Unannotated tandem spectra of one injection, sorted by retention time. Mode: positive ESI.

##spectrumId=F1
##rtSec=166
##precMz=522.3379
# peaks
[89.0591,38],
[133.0851,43],
[177.1110,22],
[221.1374,6],
[265.1622,4],
[271.1296,2],
[309.1887,3],
[415.2548,3],
[459.2782,3],
[503.3061,100],
[504.3087,21],
[505.3119,4],
[520.3326,91],
[522.3372,4]
END

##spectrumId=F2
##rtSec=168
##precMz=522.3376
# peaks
[87.0434,2],
[89.0592,43],
[133.0850,43],
[134.0891,3],
[177.1111,17],
[221.1371,7],
[265.1637,4],
[309.1901,2],
[415.2545,2],
[503.3061,100],
[504.3107,25],
[505.3090,5],
[520.3325,94],
[522.3360,5]
END

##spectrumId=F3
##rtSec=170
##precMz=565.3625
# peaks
[87.0435,4],
[89.0592,47],
[131.0698,3],
[133.0854,52],
[134.0889,3],
[177.1121,18],
[221.1387,6],
[265.1641,3],
[309.1896,3],
[503.3083,2],
[547.3331,100],
[548.3351,23],
[549.3376,4],
[565.3617,37]
END

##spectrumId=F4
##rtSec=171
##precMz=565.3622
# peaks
[87.0434,4],
[89.0591,47],
[131.0687,3],
[133.0853,50],
[134.0882,3],
[177.1115,21],
[221.1371,8],
[265.1640,4],
[309.1885,3],
[503.3064,3],
[547.3324,100],
[548.3356,28],
[549.3370,7],
[565.3620,41]
END

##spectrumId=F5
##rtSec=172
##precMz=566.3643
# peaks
[89.0590,25],
[133.0851,27],
[177.1115,13],
[221.1379,4],
[265.1641,2],
[547.3322,63],
[548.3351,16],
[549.3370,4],
[564.3586,100],
[566.3655,6]
END

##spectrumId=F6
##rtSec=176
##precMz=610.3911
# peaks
[87.0432,3],
[89.0593,25],
[133.0853,24],
[177.1117,11],
[221.1382,3],
[591.3591,44],
[592.3612,13],
[593.3658,2],
[608.3855,100],
[610.3925,7]
END

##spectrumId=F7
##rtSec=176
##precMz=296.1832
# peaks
[80.0535,20],
[87.0444,5],
[89.0592,100],
[90.0616,8],
[102.0669,27],
[111.0713,5],
[124.0800,25],
[131.0692,5],
[133.0851,88],
[146.0932,11],
[155.0978,22],
[177.1118,34],
[199.1232,5],
[221.1352,5]
END

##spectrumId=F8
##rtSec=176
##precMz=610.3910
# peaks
[87.0439,2],
[89.0592,23],
[133.0853,26],
[177.1112,9],
[221.1371,3],
[265.1642,2],
[591.3589,44],
[592.3612,13],
[593.3665,3],
[608.3858,100],
[610.3906,7]
END

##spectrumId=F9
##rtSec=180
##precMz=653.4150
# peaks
[87.0432,4],
[89.0592,48],
[131.0697,4],
[133.0851,55],
[134.0873,4],
[177.1112,21],
[178.1143,2],
[221.1373,6],
[265.1648,4],
[309.1912,3],
[635.3845,93],
[636.3878,27],
[637.3907,7],
[653.4158,100]
END

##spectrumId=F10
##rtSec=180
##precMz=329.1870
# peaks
[80.0531,4],
[89.0587,100],
[133.0845,54],
[134.0876,6],
[144.0767,66],
[166.0892,50],
[177.1117,29],
[188.1017,31],
[210.1129,10],
[221.1368,17],
[232.1269,9],
[283.1757,9],
[318.6885,4],
[329.1835,10]
END

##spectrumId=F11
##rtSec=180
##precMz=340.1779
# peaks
[89.0583,2],
[90.0614,1],
[133.0865,1],
[144.0768,2],
[166.0910,2],
[207.0516,1],
[219.0793,1],
[278.0937,1],
[329.6886,1],
[337.1764,1],
[337.6705,2],
[338.1751,6],
[338.6695,2],
[340.1786,100]
END

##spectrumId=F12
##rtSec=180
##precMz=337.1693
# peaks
[89.0589,10],
[133.0854,7],
[144.0774,7],
[166.0903,5],
[177.1126,4],
[188.1032,6],
[207.0535,5],
[210.1145,5],
[251.0817,6],
[277.0936,4],
[315.1559,5],
[321.1207,3],
[329.1859,3],
[337.1696,100]
END

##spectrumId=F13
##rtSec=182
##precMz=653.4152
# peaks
[87.0422,7],
[89.0591,81],
[90.0626,5],
[131.0686,6],
[133.0851,93],
[134.0889,8],
[175.0960,6],
[177.1114,30],
[221.1368,9],
[265.1636,6],
[635.3851,96],
[636.3870,30],
[637.3856,7],
[653.4153,100]
END

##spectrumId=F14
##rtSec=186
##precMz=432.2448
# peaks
[89.0589,100],
[101.0584,17],
[133.0853,79],
[145.0851,10],
[177.1107,29],
[217.1073,7],
[261.1294,7],
[305.1531,11],
[327.2036,9],
[349.1814,17],
[393.2115,13],
[405.2055,9],
[421.2519,13],
[432.2440,12]
END

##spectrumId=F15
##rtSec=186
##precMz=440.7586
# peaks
[89.0584,71],
[133.0857,65],
[177.1113,39],
[247.1339,14],
[261.1284,23],
[313.1745,13],
[349.1790,18],
[393.2090,17],
[405.2147,13],
[421.2557,30],
[421.7589,22],
[432.2464,100],
[432.7459,31],
[437.2321,24]
END

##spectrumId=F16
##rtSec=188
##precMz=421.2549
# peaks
[89.0591,100],
[101.0589,12],
[133.0850,78],
[145.0846,12],
[177.1108,39],
[189.1110,9],
[195.1228,6],
[221.1367,9],
[233.1382,6],
[236.1436,5],
[239.1486,6],
[283.1732,8],
[327.2012,7],
[371.2265,7]
END

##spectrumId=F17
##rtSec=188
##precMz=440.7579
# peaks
[89.0587,100],
[101.0585,14],
[133.0845,87],
[145.0827,13],
[177.1121,27],
[305.1567,15],
[349.1808,11],
[361.1821,12],
[393.2091,21],
[421.2552,25],
[421.7590,10],
[432.2449,93],
[432.7462,41],
[437.2342,20]
END

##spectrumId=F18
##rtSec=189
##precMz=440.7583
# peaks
[89.0593,100],
[133.0845,77],
[145.0842,13],
[177.1104,28],
[221.1379,9],
[305.1534,9],
[349.1801,12],
[393.2073,14],
[405.2041,12],
[421.2549,22],
[421.7570,12],
[432.2457,64],
[432.7460,20],
[437.2372,10]
END

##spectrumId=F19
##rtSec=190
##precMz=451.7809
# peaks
[87.0428,8],
[89.0588,100],
[101.0596,9],
[133.0851,81],
[145.0843,11],
[177.1114,38],
[221.1375,7],
[261.1302,6],
[349.1858,14],
[393.2090,7],
[405.2094,8],
[443.2678,34],
[443.7709,11],
[449.2340,11]
END

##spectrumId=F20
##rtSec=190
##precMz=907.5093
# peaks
[89.0588,1],
[133.0815,1],
[134.0881,1],
[177.1112,2],
[886.5295,1],
[887.5366,1],
[903.4852,1],
[903.5554,5],
[904.5576,3],
[905.5517,1],
[907.5096,100]
END

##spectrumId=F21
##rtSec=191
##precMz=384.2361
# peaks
[80.0542,11],
[87.0429,6],
[89.0588,86],
[102.0669,18],
[111.0746,5],
[124.0802,18],
[133.0850,100],
[134.0880,5],
[146.0923,8],
[155.0985,30],
[164.1026,7],
[177.1114,63],
[199.1248,14],
[221.1387,20]
END

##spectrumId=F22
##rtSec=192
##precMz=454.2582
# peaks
[89.0587,100],
[101.0584,10],
[133.0853,71],
[145.0869,9],
[177.1108,36],
[195.1207,7],
[269.1490,7],
[349.1830,12],
[393.2062,11],
[405.2097,9],
[437.2358,15],
[443.2670,8],
[449.2353,10],
[454.2590,13]
END

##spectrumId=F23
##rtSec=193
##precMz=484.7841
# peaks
[89.0587,99],
[133.0851,100],
[177.1112,38],
[349.1848,12],
[393.2087,23],
[437.2344,20],
[449.2335,13],
[465.2806,32],
[465.7820,13],
[473.7935,14],
[476.2737,99],
[476.7759,55],
[477.2751,18],
[481.2601,12]
END

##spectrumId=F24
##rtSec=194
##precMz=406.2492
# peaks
[80.0544,15],
[87.0424,9],
[89.0592,85],
[102.0659,17],
[124.0798,24],
[131.0685,7],
[133.0850,100],
[134.0880,6],
[146.0947,11],
[155.0978,33],
[168.1058,7],
[177.1104,48],
[199.1249,17],
[221.1377,14]
END

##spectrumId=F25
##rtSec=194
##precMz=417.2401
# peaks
[87.0425,7],
[89.0596,100],
[133.0847,67],
[144.0774,33],
[155.0988,12],
[166.0884,32],
[177.1117,44],
[188.1029,26],
[199.1254,10],
[210.1171,19],
[221.1367,15],
[232.1279,8],
[243.1523,9],
[417.2394,7]
END

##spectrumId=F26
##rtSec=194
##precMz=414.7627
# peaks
[87.0455,10],
[89.0586,100],
[103.0372,8],
[133.0844,71],
[144.0747,13],
[155.0986,12],
[166.0897,15],
[177.1114,52],
[199.1239,19],
[210.1158,13],
[221.1377,22],
[243.1493,9],
[406.2440,9],
[413.2044,14]
END

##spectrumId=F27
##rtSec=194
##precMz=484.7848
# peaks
[89.0587,100],
[133.0857,95],
[145.0851,18],
[177.1117,41],
[239.1488,9],
[349.1773,10],
[393.2114,12],
[437.2353,9],
[465.2779,14],
[465.7817,9],
[473.7923,10],
[476.2718,48],
[476.7743,23],
[477.2741,8]
END

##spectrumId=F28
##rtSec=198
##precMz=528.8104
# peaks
[89.0594,62],
[133.0850,84],
[177.1106,33],
[349.1823,14],
[437.2346,23],
[481.2607,11],
[509.3076,21],
[509.8107,17],
[517.8229,16],
[518.3255,19],
[520.2986,100],
[520.8012,52],
[521.2991,22],
[525.2894,15]
END

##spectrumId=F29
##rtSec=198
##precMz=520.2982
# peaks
[89.0590,100],
[133.0851,95],
[134.0875,8],
[177.1111,43],
[221.1380,14],
[349.1804,9],
[393.2074,12],
[437.2352,12],
[449.2361,9],
[481.2612,12],
[509.3047,17],
[509.8104,8],
[517.8159,7],
[520.2991,16]
END

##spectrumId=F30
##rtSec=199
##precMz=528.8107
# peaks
[89.0586,100],
[101.0575,12],
[133.0845,98],
[177.1120,20],
[349.1832,13],
[437.2357,15],
[481.2591,15],
[509.3098,25],
[509.8059,12],
[517.8176,21],
[518.3197,30],
[520.2975,98],
[520.8013,57],
[521.3008,25]
END

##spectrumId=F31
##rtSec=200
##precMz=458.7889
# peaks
[87.0424,9],
[89.0588,100],
[124.0807,15],
[133.0848,79],
[144.0763,12],
[155.0984,19],
[166.0902,21],
[177.1117,52],
[188.1031,17],
[199.1241,9],
[210.1157,8],
[221.1360,19],
[243.1528,15],
[457.2289,15]
END

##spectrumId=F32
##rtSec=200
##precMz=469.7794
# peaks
[89.0592,75],
[133.0852,100],
[144.0747,33],
[166.0908,43],
[177.1120,43],
[188.1010,34],
[199.1253,13],
[210.1146,13],
[221.1360,17],
[254.1432,26],
[276.1544,20],
[458.7897,17],
[461.2677,55],
[461.7708,25]
END

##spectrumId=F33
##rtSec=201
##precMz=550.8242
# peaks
[89.0585,42],
[101.0590,9],
[133.0847,49],
[177.1131,22],
[437.2369,11],
[481.2593,12],
[525.2833,11],
[531.3268,16],
[531.8237,16],
[539.8347,21],
[540.3306,13],
[542.3119,100],
[542.8124,46],
[543.3175,19]
END

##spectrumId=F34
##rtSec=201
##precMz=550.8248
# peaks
[89.0587,88],
[133.0854,100],
[177.1109,51],
[221.1382,22],
[239.1514,11],
[437.2348,12],
[481.2584,17],
[531.3099,14],
[531.8303,16],
[539.8366,25],
[540.3331,22],
[542.3111,95],
[542.8159,65],
[550.8221,29]
END

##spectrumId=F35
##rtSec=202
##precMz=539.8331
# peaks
[87.0419,15],
[89.0597,98],
[133.0832,100],
[134.0887,15],
[145.0854,16],
[177.1103,44],
[327.2003,14],
[437.2332,16],
[481.2649,16],
[531.3321,21],
[531.8265,22],
[537.2908,33],
[538.2852,14],
[539.8263,15]
END

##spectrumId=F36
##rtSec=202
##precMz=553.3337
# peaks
[87.0427,14],
[89.0589,100],
[101.0592,14],
[133.0850,99],
[145.0836,11],
[177.1114,58],
[178.1169,9],
[221.1372,21],
[239.1473,9],
[280.1693,8],
[542.3135,21],
[542.8123,21],
[550.2914,15],
[550.8148,11]
END

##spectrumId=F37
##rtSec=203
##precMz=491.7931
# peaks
[89.0589,67],
[133.0852,100],
[144.0768,17],
[166.0940,11],
[175.0973,14],
[177.1121,28],
[188.1057,41],
[210.1143,17],
[221.1370,13],
[232.1294,23],
[254.1443,34],
[480.8011,19],
[483.2836,38],
[483.7828,24]
END

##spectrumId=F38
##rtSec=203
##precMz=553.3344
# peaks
[89.0589,80],
[131.0679,8],
[133.0854,100],
[145.0855,7],
[177.1116,45],
[189.1096,7],
[221.1356,16],
[258.1554,6],
[283.1745,10],
[327.2007,6],
[542.3099,16],
[542.8136,11],
[550.2884,8],
[550.8279,7]
END

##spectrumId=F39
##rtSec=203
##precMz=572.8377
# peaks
[89.0594,75],
[133.0856,100],
[177.1107,47],
[349.1793,13],
[437.2372,20],
[493.2648,18],
[525.2854,18],
[553.3395,15],
[553.8342,15],
[561.8449,29],
[564.3241,99],
[564.8266,60],
[565.3322,22],
[569.3100,15]
END

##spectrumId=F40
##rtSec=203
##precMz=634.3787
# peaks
[89.0584,83],
[133.0842,100],
[177.1111,40],
[189.1090,18],
[221.1385,24],
[239.1480,17],
[285.1586,20],
[343.1656,82],
[344.1721,78],
[345.1737,16],
[623.3610,25],
[623.8603,27],
[631.8319,15],
[632.3406,18]
END

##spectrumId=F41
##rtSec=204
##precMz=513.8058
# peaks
[89.0588,90],
[133.0847,100],
[144.0773,33],
[166.0902,32],
[177.1133,49],
[188.1024,36],
[221.1371,34],
[232.1283,30],
[254.1414,41],
[494.2992,30],
[502.8141,22],
[505.2926,75],
[505.7958,34],
[513.8021,41]
END

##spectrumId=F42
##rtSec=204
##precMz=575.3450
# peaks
[89.0589,64],
[133.0848,100],
[175.0962,10],
[177.1115,49],
[221.1380,14],
[258.1557,9],
[283.1710,12],
[327.1998,10],
[564.3257,30],
[564.8337,9],
[572.3079,23],
[572.8060,13],
[572.8295,15],
[573.3297,12]
END

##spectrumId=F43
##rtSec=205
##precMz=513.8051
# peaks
[89.0585,97],
[133.0844,100],
[166.0881,27],
[177.1110,67],
[188.1034,34],
[221.1369,26],
[232.1275,26],
[276.1552,24],
[494.3046,21],
[502.8172,26],
[503.3142,26],
[505.2941,60],
[505.7985,40],
[513.8026,31]
END

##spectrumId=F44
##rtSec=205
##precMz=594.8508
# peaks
[89.0586,45],
[90.0626,15],
[133.0851,100],
[177.1104,48],
[569.3121,12],
[575.3581,21],
[583.8599,37],
[584.3638,19],
[586.3386,80],
[586.8412,71],
[592.3713,12],
[592.8738,12],
[593.3406,15],
[594.8510,58]
END

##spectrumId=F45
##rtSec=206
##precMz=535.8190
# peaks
[89.0589,53],
[133.0847,100],
[166.0896,41],
[177.1130,34],
[188.1027,17],
[210.1145,24],
[232.1302,23],
[276.1582,14],
[516.3193,19],
[524.8243,19],
[525.3306,24],
[527.3052,44],
[527.8055,39],
[535.8127,52]
END

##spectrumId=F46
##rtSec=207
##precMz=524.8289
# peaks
[89.0591,100],
[133.0855,100],
[144.0769,21],
[166.0894,16],
[177.1116,60],
[188.1034,26],
[199.1262,18],
[210.1152,19],
[221.1375,35],
[232.1293,12],
[243.1515,17],
[265.1643,12],
[516.3141,10],
[523.2728,57]
END

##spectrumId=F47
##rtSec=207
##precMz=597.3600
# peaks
[87.0450,16],
[89.0595,88],
[133.0842,100],
[177.1099,50],
[221.1341,17],
[236.1404,9],
[258.1652,9],
[327.2010,15],
[586.3389,20],
[586.8332,18],
[587.3561,10],
[594.3200,12],
[594.8492,10],
[595.3602,16]
END

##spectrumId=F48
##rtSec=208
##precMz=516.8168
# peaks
[80.0544,8],
[87.0433,17],
[89.0583,98],
[102.0673,27],
[124.0791,14],
[133.0844,100],
[155.0991,37],
[175.0997,8],
[177.1128,80],
[199.1231,13],
[221.1428,24],
[243.1559,19],
[265.1689,23],
[303.1698,8]
END

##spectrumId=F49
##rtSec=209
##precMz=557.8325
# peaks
[89.0594,70],
[133.0846,79],
[144.0782,18],
[166.0880,22],
[177.1114,51],
[188.1010,16],
[210.1160,29],
[232.1285,18],
[254.1404,32],
[546.8350,30],
[547.3458,22],
[549.3242,54],
[549.8194,37],
[557.8334,100]
END

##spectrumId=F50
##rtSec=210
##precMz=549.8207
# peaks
[89.0586,93],
[133.0847,100],
[144.0779,18],
[166.0890,27],
[177.1098,53],
[188.1038,15],
[199.1248,12],
[210.1163,22],
[221.1375,30],
[232.1373,8],
[243.1536,10],
[254.1420,16],
[265.1649,10],
[549.8192,10]
END

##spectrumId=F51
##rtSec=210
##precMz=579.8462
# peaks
[89.0588,78],
[133.0843,84],
[144.0771,18],
[166.0915,22],
[177.1110,64],
[210.1140,18],
[232.1285,19],
[237.0746,19],
[568.8531,37],
[571.3340,66],
[571.8333,49],
[577.3644,24],
[577.8714,18],
[579.8458,100]
END

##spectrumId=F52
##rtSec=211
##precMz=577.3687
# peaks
[89.0590,100],
[133.0852,92],
[177.1107,76],
[221.1368,33],
[232.1301,24],
[254.1434,19],
[568.8549,73],
[569.3499,25],
[571.3304,57],
[571.8354,27],
[572.3369,18],
[574.7903,21],
[575.3091,35],
[577.3727,58]
END

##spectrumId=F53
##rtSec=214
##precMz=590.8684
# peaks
[89.0592,95],
[133.0855,100],
[134.0871,12],
[155.0978,16],
[177.1102,59],
[199.1244,16],
[221.1375,32],
[265.1635,12],
[276.1561,14],
[343.1646,19],
[344.1696,21],
[468.2495,18],
[582.3448,14],
[589.3115,42]
END

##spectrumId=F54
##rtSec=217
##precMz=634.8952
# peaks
[87.0450,11],
[89.0591,63],
[131.0719,11],
[133.0852,100],
[166.0918,25],
[177.1119,56],
[188.1021,13],
[221.1375,33],
[230.1571,11],
[265.1628,11],
[274.1805,12],
[631.3552,11],
[633.3370,37],
[634.8918,30]
END

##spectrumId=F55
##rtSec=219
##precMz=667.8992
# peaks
[89.0583,67],
[133.0847,100],
[144.0770,21],
[177.1114,46],
[210.1178,22],
[221.1394,28],
[243.1537,29],
[265.1644,19],
[656.9098,23],
[657.4079,23],
[659.3872,26],
[665.4284,40],
[665.9210,48],
[667.9008,74]
END

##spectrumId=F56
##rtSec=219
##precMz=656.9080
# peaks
[87.0425,11],
[89.0585,81],
[103.0391,15],
[124.0794,15],
[133.0849,100],
[146.0951,16],
[175.0942,13],
[177.1122,62],
[199.1232,21],
[243.1470,24],
[283.1795,10],
[617.3301,14],
[655.3467,25],
[656.9170,17]
END

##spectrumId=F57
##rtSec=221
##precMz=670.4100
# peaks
[89.0611,60],
[124.0804,26],
[133.0841,100],
[155.0973,38],
[177.1082,65],
[199.1278,27],
[221.1389,33],
[243.1529,31],
[327.2105,21],
[354.2262,19],
[401.1477,31],
[667.3892,24],
[667.8978,49],
[668.4008,59]
END

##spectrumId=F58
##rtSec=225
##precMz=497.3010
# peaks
[89.0582,72],
[102.0649,17],
[133.0853,50],
[146.0936,12],
[166.0885,18],
[177.1112,36],
[188.1004,11],
[199.1261,14],
[210.1152,13],
[215.1276,100],
[216.1305,10],
[221.1377,22],
[303.1812,14],
[479.2870,35]
END

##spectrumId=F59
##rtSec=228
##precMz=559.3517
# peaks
[89.0596,9],
[133.0849,14],
[197.1167,6],
[215.1275,100],
[216.1307,14],
[259.1516,9],
[303.1803,14],
[347.2058,8],
[523.3123,26],
[541.3192,26],
[542.3272,7],
[557.3029,10],
[557.6394,9],
[559.3532,13]
END

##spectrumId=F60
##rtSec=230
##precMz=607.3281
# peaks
[124.0745,1],
[133.0838,1],
[180.1003,13],
[215.1296,1],
[301.1506,2],
[303.1684,11],
[304.1733,2],
[317.1484,2],
[419.2266,1],
[482.2290,2],
[587.3521,1],
[604.3809,3],
[605.3666,1],
[607.3303,100]
END

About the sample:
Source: Homo sapiens
Mass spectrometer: maXis impact HD
Method: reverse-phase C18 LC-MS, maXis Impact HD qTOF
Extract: 90% ethanol-water
Material: stool (fecal swab)
Title: American Gut Phase 1 - Metabolomics
Keywords: human, stool, fecal, metabolome
MassIVE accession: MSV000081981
